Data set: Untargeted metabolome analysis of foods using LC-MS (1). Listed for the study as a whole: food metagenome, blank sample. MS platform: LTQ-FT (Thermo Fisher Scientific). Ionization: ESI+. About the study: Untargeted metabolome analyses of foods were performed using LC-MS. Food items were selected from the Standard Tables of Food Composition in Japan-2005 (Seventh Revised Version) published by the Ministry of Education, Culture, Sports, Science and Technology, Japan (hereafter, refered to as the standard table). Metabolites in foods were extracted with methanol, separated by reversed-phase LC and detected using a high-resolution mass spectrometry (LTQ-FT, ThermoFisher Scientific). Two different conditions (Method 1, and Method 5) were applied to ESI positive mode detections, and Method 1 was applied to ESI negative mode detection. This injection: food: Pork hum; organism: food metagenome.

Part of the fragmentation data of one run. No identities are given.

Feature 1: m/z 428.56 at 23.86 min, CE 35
# peak_mz  abundance
379.7841  100
417.1095  93
411.3050  35
370.2678  31
374.2087  30
337.4185  24
148.0049  17
356.2916  16
407.8083  14
343.2722  13

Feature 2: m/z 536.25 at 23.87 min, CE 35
# peak_mz  abundance
500.1698  100
322.1352  82
518.2431  62
304.1247  31
385.2448  23
403.2336  13
189.0085  12
215.0614  11
286.0820  10
302.2419  9

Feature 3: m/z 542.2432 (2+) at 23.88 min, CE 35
# peak_mz  abundance
533.5057  100
460.9183  37
483.0034  33
524.5807  26
823.4500  20
473.9530  20
511.2730  17
964.6027  14
748.1321  9
464.7393  9

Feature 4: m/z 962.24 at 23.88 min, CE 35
# peak_mz  abundance
951.1386  100
871.0408  72
880.1108  56
918.8337  32
758.9821  23

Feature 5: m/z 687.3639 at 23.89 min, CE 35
# peak_mz  abundance
368.1688  100
582.4242  90
669.4594  85
386.2932  71
258.1092  52
430.1679  46
558.4150  43
453.3725  39
205.1409  29
625.3720  24

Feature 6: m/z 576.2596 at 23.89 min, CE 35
# peak_mz  abundance
558.2443  100
459.2346  80
540.2725  29
441.2484  22
344.2894  21
559.3255  12
504.4832  12
541.1450  10
563.4330  9
424.2338  9

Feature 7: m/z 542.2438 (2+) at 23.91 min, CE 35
# peak_mz  abundance
533.4426  100
460.9672  48
482.9777  35
524.3006  24
823.4731  20
473.9530  20
964.4443  16
511.3936  16
465.0786  13
524.9362  11

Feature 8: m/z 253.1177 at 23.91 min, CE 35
# peak_mz  abundance
181.9948  100
206.9789  17
234.9921  12

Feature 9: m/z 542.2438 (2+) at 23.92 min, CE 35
# peak_mz  abundance
533.4913  100
482.7435  24
964.4392  22
460.9285  21
823.3923  19
473.8357  18
483.5051  13
524.6572  13
465.1671  11
511.3683  11

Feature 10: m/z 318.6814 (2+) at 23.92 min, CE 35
# peak_mz  abundance
289.1446  100
261.2716  46
270.1776  45
289.8007  35
504.3664  31
310.1045  23
247.3010  17
310.7633  14
272.2795  14
282.7005  9

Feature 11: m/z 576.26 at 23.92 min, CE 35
# peak_mz  abundance
459.2087  100
558.3502  81
344.0886  35
540.3023  28
563.8928  21
564.5323  20
441.2892  17
554.3525  14
553.4080  12
563.1788  12

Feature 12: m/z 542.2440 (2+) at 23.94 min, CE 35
# peak_mz  abundance
533.5596  100
482.9479  27
823.4424  23
460.9301  21
964.4778  16
473.7939  10
805.5895  9
524.3636  9
464.8691  8
920.5720  8
